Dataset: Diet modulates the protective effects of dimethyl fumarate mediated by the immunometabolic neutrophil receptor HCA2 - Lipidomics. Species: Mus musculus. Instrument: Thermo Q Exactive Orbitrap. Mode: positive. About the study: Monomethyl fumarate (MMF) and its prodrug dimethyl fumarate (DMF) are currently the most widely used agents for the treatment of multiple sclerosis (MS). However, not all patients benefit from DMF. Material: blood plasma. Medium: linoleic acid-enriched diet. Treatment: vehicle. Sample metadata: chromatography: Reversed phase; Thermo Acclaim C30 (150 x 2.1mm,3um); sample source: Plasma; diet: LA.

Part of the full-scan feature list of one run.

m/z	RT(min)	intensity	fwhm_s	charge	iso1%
813.684	17.75	1.9e6	7	-	-
1298.141	17.75	1.7e6	12	1	128
608.632	17.75	1.5e6	9	1	51
784.579	17.75	1.4e6	18	-	-
631.562	17.75	9.7e5	13	-	-
808.583	17.75	9.1e5	16	-	-
1129.315	17.75	8.6e5	9	-	-
960.784	17.75	8.4e5	9	-	-
1131.313	17.75	6.5e5	9	-	-
831.666	17.75	6.4e5	9	-	-
591.570	17.75	5.0e5	12	-	-
658.648	17.75	3.5e5	7	-	-
810.718	17.75	3.1e5	13	-	-
1434.194	17.79	1.3e7	11	1	103
638.643	17.79	5.9e6	9	1	49
549.487	17.79	3.6e6	9	1	38
605.547	17.79	3.0e6	13	1	40
660.625	17.79	2.1e6	11	1	45
620.633	17.79	1.4e6	9	-	-
1429.238	17.79	1.3e6	6	1	87
1424.152	17.79	8.1e5	6	-	-
945.562	17.79	7.0e5	10	1	57
566.558	17.79	4.4e5	11	-	-
826.578	17.79	3.1e5	10	-	-
800.562	17.79	2.9e5	6	-	-
601.595	17.79	2.8e5	8	-	-
757.573	17.82	9.8e6	10	1	53
523.472	17.82	4.3e6	10	1	37
1324.158	17.82	2.3e6	8	1	92
778.664	17.82	1.8e6	10	1	38
1455.255	17.82	1.8e6	8	1	94
809.586	17.82	1.4e6	10	-	-
777.671	17.82	1.4e6	10	-	-
719.618	17.82	1.4e6	10	1	46
764.670	17.82	1.2e6	38	1	60
737.593	17.82	7.3e5	5	-	-
1476.179	17.82	6.6e5	8	1	93
1013.549	17.82	6.2e5	8	1	43
583.564	17.82	6.1e5	8	1	29
383.315	17.82	4.6e5	5	-	-
1350.168	17.82	4.6e5	8	-	-
701.607	17.82	3.6e5	8	-	-
1002.788	17.82	3.5e5	10	1	80
986.799	17.82	3.1e5	8	-	-
812.676	17.82	3.0e5	8	-	-
828.685	17.82	2.6e5	16	-	-
878.581	17.82	2.2e5	13	-	-
630.615	17.82	2.2e5	8	-	-
855.699	17.82	2.1e5	13	-	-
786.659	17.86	4.9e6	10	1	53
791.615	17.86	3.6e6	10	1	47
547.471	17.86	2.7e6	13	1	39
491.409	17.86	1.4e6	10	1	35
1510.224	17.86	4.7e5	8	1	141
852.682	17.86	4.7e5	22	-	-
804.683	17.86	3.8e5	25	1	64
807.588	17.86	2.5e5	9	-	-
1102.843	17.86	2.5e5	14	1	82
790.624	17.86	2.4e5	41	-	-
830.698	17.88	3.8e6	23	1	52
896.708	17.88	7.5e5	37	1	75
1486.225	17.88	5.2e5	14	-	-
437.362	17.88	3.9e5	13	-	-
885.714	17.88	3.6e5	12	-	-
839.670	17.88	2.2e5	18	-	-
1391.238	17.93	1.2e7	9	1	101
1339.207	17.93	3.3e6	9	1	100
1365.223	17.93	2.8e6	11	1	89
682.671	17.93	1.1e6	12	1	55
704.652	17.93	7.4e5	14	1	43
884.709	17.93	3.8e5	16	-	-
1255.186	17.93	3.7e5	8	-	-
709.554	17.93	2.9e5	8	-	-
1369.253	17.93	2.9e5	12	-	-
1442.255	17.93	2.9e5	8	-	-
1014.810	17.93	2.5e5	20	1	75
806.569	17.93	2.1e5	50	-	-
1010.754	17.93	2.1e5	10	1	55
1322.264	17.96	5.8e6	10	1	99
614.623	17.96	3.6e6	10	1	47
688.600	17.96	8.7e5	12	-	-
880.715	17.96	5.6e5	25	1	56
264.268	17.96	4.6e5	14	-	-
602.623	17.96	4.4e5	10	-	-
575.504	17.96	3.7e5	12	1	48
1040.825	17.96	2.5e5	40	-	-
1417.253	18.01	1.1e6	12	1	82
735.569	18.01	4.2e5	18	-	-
1006.783	18.01	2.9e5	11	1	68
635.539	18.01	2.0e5	12	1	53
545.457	18.05	6.5e5	25	1	36
888.709	18.05	5.4e5	8	1	56
862.712	18.05	4.8e5	12	1	57
978.791	18.05	4.2e5	12	1	63
745.636	18.05	3.1e5	25	-	-
870.732	18.05	2.4e5	9	-	-
1361.208	18.05	2.3e5	11	1	88
846.695	18.08	1.2e6	21	1	56
843.733	18.08	9.4e5	19	1	51
721.579	18.08	8.1e5	12	1	46
